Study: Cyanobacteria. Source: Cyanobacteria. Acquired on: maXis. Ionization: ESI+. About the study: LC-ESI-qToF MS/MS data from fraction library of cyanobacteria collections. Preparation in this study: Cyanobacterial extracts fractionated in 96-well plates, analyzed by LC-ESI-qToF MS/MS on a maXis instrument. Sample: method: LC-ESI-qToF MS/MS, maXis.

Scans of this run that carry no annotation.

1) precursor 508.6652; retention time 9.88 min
m/z	Int.
108.998	53.77
111.043	60.00
111.115	53.77
117.087	56.26
133.092	55.00
175.093	52.52
181.031	53.77
205.164	57.52
225.163	47.52
231.224	47.52
232.126	60.00
256.296	61.26
269.083	60.00
271.111	52.52
292.240	80.00
292.737	48.74
303.207	57.52
341.353	51.26
353.317	78.77
372.164	53.77
373.178	47.52
373.732	55.00
398.240	48.74
402.748	51.26
408.415	55.00
441.373	51.26
445.304	47.52
449.294	71.29
465.823	47.52
466.325	47.52
500.355	48.74
505.433	100.00
506.369	70.00

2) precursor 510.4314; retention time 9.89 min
m/z	Int.
100.999	7.15
133.105	7.48
142.935	6.67
144.072	6.83
174.136	7.64
177.063	8.45
177.166	8.62
188.111	7.81
221.141	6.83
232.120	9.27
243.117	8.45
257.159	7.32
280.224	7.15
306.891	6.67
308.892	6.99
309.126	7.15
354.144	7.15
373.204	9.43
395.729	6.51
397.221	6.67
431.247	7.15
440.136	7.64
449.201	6.51
453.280	7.15
453.797	12.36
460.012	7.81
477.322	7.32
499.355	9.11
499.848	13.01
500.790	8.94
507.327	13.33
507.373	11.38
507.855	8.13
508.366	14.64
508.577	100.00
508.821	11.06

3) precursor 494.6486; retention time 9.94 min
m/z	Int.
114.980	22.33
158.965	18.94
164.113	20.88
226.950	100.00
227.126	21.36
229.137	22.33
239.038	27.19
242.279	18.94
244.288	19.42
285.146	25.25
288.921	21.85
298.856	20.39
309.178	19.42
318.794	20.88
351.225	20.39
359.870	22.33
360.346	28.65
362.836	18.94
362.927	36.42
379.265	22.33
381.279	19.91
395.254	25.25
429.150	20.39
456.352	43.22
463.291	28.15
469.125	27.67
471.811	21.36
477.313	18.94
480.566	19.91
481.386	20.39
490.216	18.94
491.495	19.42
492.363	20.39
492.452	20.88
492.546	37.37

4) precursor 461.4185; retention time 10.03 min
m/z	Int.
110.099	64.84
122.101	81.54
123.042	96.34
145.096	100.00
179.067	68.54
185.131	83.33
185.155	68.54
219.091	90.81
226.951	66.70
229.100	70.40
249.742	70.40
253.948	70.40
273.237	87.07
288.237	68.54
310.754	83.33
359.201	79.67
385.228	72.23
458.926	75.97
459.471	74.10

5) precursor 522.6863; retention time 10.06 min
m/z	Int.
142.934	23.22
165.042	23.69
165.162	21.79
175.153	19.43
208.215	21.32
211.163	21.79
226.954	34.11
256.275	21.32
270.278	22.75
270.316	23.69
271.248	20.85
288.927	19.90
305.229	19.43
306.882	19.90
320.869	29.38
355.240	19.90
356.915	22.75
366.308	27.47
385.896	22.75
388.843	37.44
414.792	19.43
422.222	19.90
428.371	22.75
469.371	21.79
479.065	20.85
480.285	20.38
495.804	26.54
507.352	20.38
515.317	22.75
519.309	19.43
519.346	81.51
520.334	21.79
520.575	100.00

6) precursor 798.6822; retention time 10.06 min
m/z	Int.
184.074	42.98
196.023	53.51
201.039	43.84
226.945	73.69
295.219	44.73
300.163	50.00
302.115	48.24
320.868	55.24
333.114	40.36
334.233	44.73
336.321	41.22
347.211	42.08
359.329	38.60
374.119	42.98
413.290	43.84
424.263	45.60
431.287	50.00
470.242	38.60
589.388	42.08
590.485	39.46
606.527	42.98
608.484	81.55
634.895	40.36
651.500	66.67
668.503	51.76
668.576	45.60
709.529	100.00
710.533	50.86
733.376	38.60
763.492	43.84
764.513	38.60
767.617	40.36
781.517	91.19
782.509	48.24
795.517	61.37
795.581	56.13

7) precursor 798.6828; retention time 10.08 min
m/z	Int.
195.016	25.83
215.045	24.17
223.029	24.17
226.955	23.07
227.963	28.57
247.135	24.72
265.007	23.62
267.137	34.06
295.247	30.76
349.056	24.72
377.255	31.31
388.866	24.72
403.180	27.47
409.306	23.07
419.275	24.17
424.255	26.36
465.232	24.72
477.329	23.07
484.416	26.91
513.219	25.83
524.834	40.65
579.186	23.62
597.723	25.83
608.472	47.79
650.496	24.17
663.133	23.07
668.500	24.17
707.518	31.87
708.520	34.61
709.539	100.00
726.542	38.99
730.459	24.17
754.564	23.07
763.504	31.31
764.497	25.28
781.516	66.49

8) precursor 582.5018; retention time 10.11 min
m/z	Int.
159.116	82.46
193.177	91.26
207.172	85.97
226.949	73.66
228.122	84.19
237.106	70.16
242.921	68.43
252.868	66.65
267.296	64.92
271.222	64.92
282.275	64.92
283.145	77.17
283.316	77.17
308.884	98.27
315.203	66.65
330.243	77.17
366.342	71.94
373.250	70.16
379.919	85.97
380.909	70.16
399.323	80.68
409.246	85.97
446.903	70.16
543.256	68.43
551.839	77.17
553.392	80.68
566.587	70.16
579.351	100.00
579.393	78.95
579.665	68.43
579.928	84.19
580.240	68.43
580.312	78.95
580.424	68.43
580.465	89.48
580.748	71.94

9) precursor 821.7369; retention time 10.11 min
m/z	Int.
139.113	65.22
158.101	72.46
162.019	75.39
170.192	65.22
184.068	59.44
219.212	57.97
226.950	100.00
235.137	55.09
260.228	65.22
284.164	65.22
353.300	56.51
362.926	66.68
365.828	56.51
369.889	60.86
385.987	68.10
397.302	56.51
412.849	63.80
413.266	55.09
414.213	59.44
416.854	59.44
417.313	68.10
424.310	81.16
446.428	55.09
449.330	62.33
461.352	84.05
465.207	56.51
466.534	62.33
467.347	57.97
475.253	69.57
540.760	59.44
725.160	57.97
747.511	81.16
766.582	60.86
817.883	62.33
819.360	59.44
819.449	56.51

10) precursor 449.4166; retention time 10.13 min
m/z	Int.
128.977	39.33
135.077	34.41
170.993	34.41
172.106	39.33
174.940	38.53
191.172	38.53
194.085	31.15
200.958	42.62
226.950	40.99
231.126	30.32
243.934	22.13
252.887	37.70
269.249	34.41
282.900	29.52
303.208	41.79
341.277	30.32
345.122	42.62
369.361	36.07
411.229	31.95
419.230	28.69
433.301	31.15
433.335	28.69
446.321	25.40
447.105	34.41
447.210	31.15
447.289	81.98
447.322	100.00
447.380	31.95
447.433	34.41
447.467	31.15

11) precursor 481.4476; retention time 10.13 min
m/z	Int.
158.963	15.62
189.083	19.34
199.148	13.75
208.115	22.31
225.159	18.22
272.172	15.62
287.184	14.51
291.235	17.48
292.241	15.25
306.266	15.99
315.239	20.45
316.123	23.42
343.247	13.01
405.322	15.25
437.329	13.01
438.166	15.62
442.308	18.97
463.359	10.04
472.242	14.88
477.324	17.48
478.339	17.48
479.289	14.14
479.350	100.00
479.548	17.48

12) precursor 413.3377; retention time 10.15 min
m/z	Int.
133.098	16.08
158.073	17.83
158.963	19.13
159.111	16.08
171.118	16.53
175.108	17.40
178.128	17.40
197.116	20.01
203.146	16.96
229.121	17.83
281.767	19.13
287.123	17.83
301.140	17.40
301.208	15.22
302.144	21.31
315.256	22.61
325.253	16.53
328.993	16.08
329.343	21.74
333.175	16.08
343.128	18.70
359.129	18.70
371.159	29.15
373.222	19.13
373.772	15.65
378.225	17.40
382.218	19.56
391.770	17.83
395.300	15.65
397.158	16.53
410.310	10.87
410.465	100.00
411.325	38.26
411.476	46.09

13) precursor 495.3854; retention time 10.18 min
m/z	Int.
158.963	32.01
213.122	26.01
218.917	26.01
220.929	27.33
226.951	100.00
231.167	32.67
242.279	50.68
270.321	27.33
271.319	26.67
287.777	26.01
325.188	26.01
328.289	45.34
351.226	36.01
362.929	53.34
407.254	30.67
413.260	25.34
414.212	28.01
414.266	51.34
415.290	30.67
425.129	28.67
451.863	25.34
475.315	32.01
491.479	25.34
492.277	30.01
493.323	32.67
493.395	32.67
493.556	26.67

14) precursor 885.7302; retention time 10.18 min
m/z	Int.
133.084	3.78
137.127	3.96
218.140	4.61
226.954	6.81
270.975	3.87
286.257	4.33
288.923	4.14
301.151	4.70
317.057	5.16
320.864	4.14
337.157	3.78
384.185	4.05
410.470	8.65
411.480	11.97
413.263	37.01
414.265	18.87
425.338	3.78
429.242	5.34
430.908	4.05
431.021	4.42
451.377	3.87
454.299	4.05
480.554	3.78
492.348	4.05
493.590	4.14
494.562	29.74
495.298	100.00
495.567	13.07
496.304	26.34
496.568	10.59
497.310	5.80
508.602	3.96
611.412	4.24
619.751	3.87
849.332	3.96
882.794	4.24

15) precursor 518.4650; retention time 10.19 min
m/z	Int.
97.987	35.42
109.059	27.78
133.107	27.78
182.887	32.64
185.887	27.08
209.077	25.68
226.939	27.78
243.935	30.57
272.201	30.57
274.729	28.47
280.875	28.47
289.004	44.43
293.150	28.47
305.127	71.53
306.133	25.68
317.894	30.57
320.393	29.86
322.198	31.93
361.190	100.00
362.201	35.42
367.332	25.68
413.884	27.78
417.245	43.07
418.259	38.18
441.295	27.78
450.827	29.86
451.373	45.83
452.384	40.28
473.312	81.25
474.317	90.28
474.368	29.86
478.345	32.64
485.295	31.25
488.804	28.47
515.350	38.89
515.379	28.47

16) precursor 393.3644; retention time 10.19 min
m/z	Int.
94.903	6.24
95.088	6.53
143.001	5.66
145.098	5.80
149.021	100.00
150.024	12.62
151.034	7.11
158.966	7.69
159.113	8.13
161.130	7.98
167.031	18.14
197.119	5.51
209.192	7.40
219.164	5.95
240.139	5.66
247.210	7.40
258.110	5.08
260.015	8.27
260.243	5.51
271.217	6.09
328.145	7.40
337.124	6.38
361.346	5.66
373.364	6.68

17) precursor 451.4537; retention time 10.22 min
m/z	Int.
109.099	39.79
123.040	35.16
146.979	42.57
177.137	39.79
217.166	35.16
217.207	51.85
224.145	34.24
226.954	35.16
253.201	42.57
271.208	100.00
279.191	33.31
334.823	32.39
377.325	41.65
385.175	74.96
405.370	32.39
408.220	49.07
408.260	46.30
411.290	37.02
411.319	44.44
413.261	99.07
413.342	90.74
414.351	37.94
416.675	33.31
440.239	48.15
449.332	44.44

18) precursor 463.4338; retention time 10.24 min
m/z	Int.
119.083	15.83
134.094	16.28
158.962	21.26
194.935	20.36
226.961	19.01
232.137	15.83
242.281	28.05
277.289	29.42
284.124	19.46
293.178	21.26
298.800	19.46
343.196	19.91
343.325	17.65
348.020	15.83
380.381	17.20
393.217	14.48
397.222	22.17
411.750	30.76
423.328	54.30
424.327	24.89
425.327	21.72
426.806	17.20
430.353	18.10
436.926	22.17
439.317	18.55
442.346	28.52
461.287	23.99
461.330	100.00

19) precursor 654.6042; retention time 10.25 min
m/z	Int.
125.933	59.46
135.066	67.59
142.079	58.13
158.962	55.43
193.997	52.70
198.971	48.67
226.253	50.00
226.876	71.62
226.952	86.47
238.048	56.76
260.212	62.16
351.317	63.53
360.832	50.00
368.236	64.90
396.227	59.46
423.253	54.07
456.848	55.43
473.315	58.13
488.304	50.00
507.361	63.53
508.249	50.00
521.411	63.53
548.524	54.07
594.414	62.16
596.483	64.90
614.463	60.83
620.397	60.83
628.877	54.07
636.489	48.67
637.474	81.08
651.246	48.67
651.332	55.43
651.473	64.90
651.784	52.70
652.423	86.47
652.472	100.00

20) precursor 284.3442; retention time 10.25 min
m/z	Int.
98.094	69.35
115.968	78.69
128.104	58.65
159.119	60.02
164.873	70.67
184.941	46.68
203.871	58.65
230.020	61.34
245.876	53.32
266.283	100.00

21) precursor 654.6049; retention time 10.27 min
m/z	Int.
144.081	40.74
158.963	54.63
164.917	40.74
226.955	100.00
243.942	35.18
246.960	44.44
271.254	40.74
277.139	44.44
293.174	40.74
331.216	38.88
339.214	41.66
346.780	38.88
353.227	47.22
362.924	62.04
362.959	40.74
368.249	62.04
369.250	35.18
380.279	46.29
386.255	44.44
399.283	38.88
412.484	54.63
447.908	54.63
451.356	35.18
456.822	37.03
509.343	50.93
516.921	37.03
519.369	42.59
576.458	68.50
587.273	38.88
592.491	61.12
593.501	45.37
636.476	76.87
637.473	43.51
638.474	37.96
638.724	38.88
651.933	38.88

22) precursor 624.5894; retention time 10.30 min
m/z	Int.
142.934	50.65
164.110	49.35
212.919	67.55
230.191	58.45
241.238	49.35
256.156	58.45
265.953	50.65
283.258	53.24
303.194	57.16
308.162	57.16
311.191	62.34
352.245	79.21
353.280	51.94
362.303	68.85
368.225	51.94
370.252	54.57
371.390	49.35
379.196	50.65
387.245	50.65
439.306	64.93
485.356	67.55
494.412	50.65
498.887	58.45
514.710	55.86
544.368	53.24
544.636	54.57
550.145	51.94
553.333	61.04
555.362	49.35
556.362	59.75
581.465	62.34
582.507	55.86
606.468	75.32
620.886	74.03
621.396	96.11
622.501	100.00

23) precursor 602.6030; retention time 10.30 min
m/z	Int.
109.098	26.02
112.114	23.71
115.114	29.48
123.099	23.71
128.065	27.75
132.066	31.21
145.095	26.02
163.152	26.02
180.040	31.21
197.188	26.02
222.218	26.02
226.947	97.14
234.228	50.89
248.237	28.91
249.222	27.75
258.960	27.18
268.226	30.64
272.257	49.71
293.136	26.59
294.239	50.32
312.255	49.14
330.267	35.86
343.220	26.02
359.339	27.75
362.924	25.45
386.284	24.86
430.917	24.29
436.371	27.75
485.386	27.18
500.110	23.71
510.317	28.34
523.292	24.86
528.247	30.64
531.573	26.02
578.838	26.02
584.488	100.00

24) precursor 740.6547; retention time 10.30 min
m/z	Int.
148.927	15.61
158.965	15.89
184.887	15.61
195.006	13.38
211.087	11.15
220.935	12.54
226.951	21.73
229.192	13.38
236.153	12.54
264.835	12.26
265.885	13.38
304.085	11.42
361.285	12.26
362.337	11.42
381.323	11.70
401.264	11.70
402.343	13.38
418.707	11.15
428.994	11.15
430.265	12.54
442.863	13.65
451.275	11.15
457.378	12.54
469.929	11.15
474.388	11.98
540.808	11.98
564.496	100.00
564.569	12.26
565.492	16.72
566.515	21.45
577.460	11.42
579.461	12.26
586.404	13.38
606.493	14.77
738.501	17.00
738.644	13.38

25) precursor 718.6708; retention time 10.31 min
m/z	Int.
62.925	6.86
99.111	7.72
125.132	7.03
158.963	13.72
184.076	8.23
185.073	6.86
212.237	6.86
225.033	8.75
226.950	7.55
258.244	6.86
259.251	8.40
263.123	6.86
266.279	16.64
270.280	8.75
284.293	25.73
285.296	6.86
286.295	8.40
311.978	7.89
320.874	10.12
421.366	8.75
430.915	10.12
448.822	7.89
516.897	7.37
523.333	8.23
524.502	50.59
525.502	10.80
542.510	100.00
543.518	21.96
544.515	11.49
545.539	6.86
553.301	6.86
574.657	8.75
577.508	7.20
649.492	7.55
715.463	11.32
716.480	14.06

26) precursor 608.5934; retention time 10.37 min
m/z	Int.
107.894	47.13
137.096	44.83
142.946	51.71
165.052	44.83
185.000	58.61
200.954	67.82
208.131	68.96
213.113	52.87
221.130	51.71
226.947	100.00
227.025	55.15
246.087	62.08
246.834	52.87
265.964	78.17
267.962	49.43
325.317	58.61
334.174	64.36
365.244	49.43
391.045	59.75
399.369	48.27
401.144	63.22
422.911	56.34
425.346	55.15
453.170	44.83
495.310	58.61
526.264	45.96
541.831	52.87
541.900	45.96
542.554	44.83
548.485	47.13
576.342	49.43
576.380	68.96
590.486	50.57
605.443	81.58
606.366	48.27
606.880	44.83

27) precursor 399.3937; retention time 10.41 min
m/z	Int.
106.103	27.88
125.130	26.05
142.941	27.88
147.114	25.46
161.110	23.03
167.111	25.46
170.153	22.42
196.134	26.05
204.109	27.26
214.170	23.63
231.087	33.32
232.264	24.84
237.210	27.88
249.059	27.88
250.084	22.42
262.779	23.03
276.189	24.84
288.920	23.03
289.011	36.36
302.820	24.84
305.211	22.42
316.193	23.03
325.849	22.42
355.274	25.46
357.141	34.53
358.311	24.25
363.221	27.88
379.244	25.46
381.157	22.42
381.203	33.94
382.319	34.53
384.923	23.03
385.169	23.63
397.262	24.84
397.307	100.00
397.888	29.09

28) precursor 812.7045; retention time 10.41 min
m/z	Int.
171.037	10.83
175.129	9.93
226.953	16.70
332.188	10.15
400.321	13.32
417.275	9.93
436.451	10.15
468.284	10.15
494.563	9.70
560.430	9.93
561.510	9.93
564.464	10.15
567.036	9.70
586.487	12.41
623.502	15.80
664.511	49.64
665.306	11.28
666.482	11.96
682.521	29.10
683.540	13.99
721.535	24.59
722.550	13.09
723.553	100.00
724.557	36.78
725.549	10.83
739.546	15.12
750.657	10.15
768.579	15.12
777.521	27.31
778.532	15.57
794.543	19.40
795.530	30.24
796.534	22.33
809.523	12.86
809.587	15.34
810.580	11.74

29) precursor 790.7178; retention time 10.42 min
m/z	Int.
126.056	76.10
149.053	77.35
149.134	35.85
150.056	34.60
158.962	31.46
177.126	30.20
178.059	31.46
181.083	32.09
186.039	43.41
194.044	31.46
219.135	34.60
227.953	29.57
250.252	37.11
265.175	33.34
268.971	29.57
320.258	31.46
321.243	100.00
322.248	36.48
332.971	29.57
334.282	37.74
338.264	54.71
354.303	31.46
356.274	93.72
375.293	30.20
379.891	33.97
399.326	29.57
424.275	29.57
434.267	29.57
460.325	29.57
469.279	49.69
510.332	32.71
638.495	32.71
642.530	42.15
737.574	29.57
772.561	49.69
773.573	34.60

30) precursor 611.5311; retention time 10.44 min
m/z	Int.
142.943	37.69
151.148	26.08
184.884	28.98
188.148	32.61
216.925	26.08
226.957	29.71
227.095	26.08
231.207	28.26
235.123	27.54
238.898	25.36
272.182	41.29
279.203	31.89
292.309	33.33
361.384	26.82
377.312	25.36
382.412	27.54
401.301	31.17
405.902	25.36
418.341	28.26
500.275	31.89
526.292	30.44
541.811	18.11
555.471	33.33
569.427	28.98
569.460	31.89
576.405	31.17
601.425	33.33
608.385	27.54
608.433	21.74
608.488	57.96
608.689	26.08
609.303	25.36
609.408	100.00
609.475	28.98
609.539	26.82
611.539	32.61

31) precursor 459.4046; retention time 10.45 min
m/z	Int.
125.096	75.85
133.102	81.03
135.113	96.49
176.157	87.91
184.890	67.22
185.014	79.32
185.903	86.20
199.096	81.03
226.950	96.49
228.834	62.05
233.196	70.68
240.930	91.32
241.201	89.66
264.864	70.68
315.242	62.05
360.321	79.32
416.320	74.15
419.331	63.76
420.342	60.34
456.338	62.05
457.200	60.34
457.277	67.22
457.321	100.00

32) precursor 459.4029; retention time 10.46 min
m/z	Int.
119.087	38.78
123.043	71.43
135.118	41.84
151.106	39.79
158.958	40.83
177.086	35.71
185.079	44.91
200.959	44.91
226.951	48.99
239.181	41.84
245.186	38.78
313.238	42.86
320.083	45.92
320.864	31.64
346.802	37.77
378.213	48.99
383.315	38.78
389.716	53.06
393.207	36.73
412.322	40.83
412.362	52.05
413.341	50.00
438.036	54.08
456.783	45.92
457.306	100.00

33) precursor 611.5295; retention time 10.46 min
m/z	Int.
141.046	43.39
160.999	56.61
162.089	44.59
171.096	44.59
193.932	68.68
200.951	62.64
226.945	48.18
249.068	43.39
266.996	63.84
286.307	43.39
333.102	56.61
359.185	55.41
370.225	38.55
371.240	83.14
472.911	56.61
475.017	49.38
510.501	63.84
535.366	55.41
540.859	66.24
547.856	44.59
569.782	50.58
574.471	43.39
580.338	45.79
607.677	46.98
608.276	45.79
608.438	71.07
608.488	100.00
608.546	39.75
608.929	66.24
609.261	38.55
609.404	67.48
609.462	75.91
609.661	43.39
611.534	73.47

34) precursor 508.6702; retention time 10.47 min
m/z	Int.
123.119	43.52
139.108	49.41
142.938	77.66
184.908	62.34
218.916	48.24
226.948	100.00
245.223	48.24
257.301	44.69
271.329	44.69
279.266	54.10
285.298	43.52
302.183	50.59
308.903	62.34
319.187	45.90
321.323	43.52
323.296	44.69
371.165	52.93
373.153	44.69
380.267	51.76
380.659	42.34
389.854	42.34
395.762	43.52
408.798	47.07
437.253	50.59
443.127	51.76
465.357	68.24
468.313	48.24
469.848	54.10
483.530	56.48
505.299	51.76
506.379	97.66
506.521	42.34
506.575	60.00
508.669	43.52

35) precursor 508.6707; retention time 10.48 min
m/z	Int.
111.118	46.65
123.121	48.33
142.936	56.66
144.937	36.67
240.275	33.32
251.814	37.48
256.260	43.34
257.256	35.83
270.307	32.49
283.117	31.65
306.904	34.16
308.891	34.16
349.144	36.67
371.144	39.15
381.245	39.15
383.167	35.00
398.359	35.00
406.174	36.67
408.411	31.65
424.148	39.99
434.788	31.65
434.892	35.00
439.152	38.32
440.212	35.00
440.943	39.99
443.310	33.32
445.377	35.83
460.149	39.15
464.815	46.65
489.349	43.34
494.261	31.65
497.789	37.48
502.685	39.15
506.322	33.32
506.380	100.00
506.573	36.67

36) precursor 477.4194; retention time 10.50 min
m/z	Int.
140.994	46.73
203.098	55.42
216.128	51.07
226.946	44.56
250.981	41.31
262.889	46.73
288.243	47.83
291.227	45.65
299.201	47.83
338.257	46.73
353.235	35.86
354.242	79.35
363.274	44.56
393.216	40.21
397.252	41.31
435.326	45.65
437.335	32.62
456.345	41.31
459.330	43.48
459.373	41.31
463.344	55.42
474.297	47.83
474.486	61.96
475.318	100.00
475.366	45.65
475.477	35.86

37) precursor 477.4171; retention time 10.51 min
m/z	Int.
128.132	34.32
132.068	50.99
163.076	55.90
164.082	34.32
201.163	35.31
203.101	91.18
219.093	48.06
241.235	37.26
242.287	46.08
257.304	34.32
265.168	35.31
339.228	37.26
341.199	37.26
357.249	52.97
363.270	65.71
366.280	47.07
395.295	35.31
418.792	34.32
434.311	47.07
435.311	51.98
437.294	34.32
439.194	34.32
451.473	38.23
459.326	37.26
461.328	41.18
461.666	39.22
474.808	36.27
474.839	47.07
475.277	35.31
475.322	100.00

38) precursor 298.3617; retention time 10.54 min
m/z	Int.
145.097	100.00
145.967	74.00
184.891	48.00
191.176	84.00
230.843	74.00
260.156	92.00

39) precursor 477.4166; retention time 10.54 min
m/z	Int.
134.013	40.19
135.113	48.05
159.116	34.30
227.130	52.93
234.154	45.09
241.112	40.19
289.146	38.23
339.184	43.14
363.270	81.40
373.102	58.84
381.273	39.21
405.220	53.91
415.216	39.21
419.391	51.95
432.311	39.21
434.309	76.46
437.294	46.07
438.339	32.35
439.336	34.30
442.294	39.21
452.129	48.05
474.347	43.14
475.212	42.16
475.323	100.00
475.459	35.30

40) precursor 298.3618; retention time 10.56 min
m/z	Int.
121.986	67.81
184.887	100.00
187.093	88.17
223.005	79.70
233.899	81.34
296.300	69.51
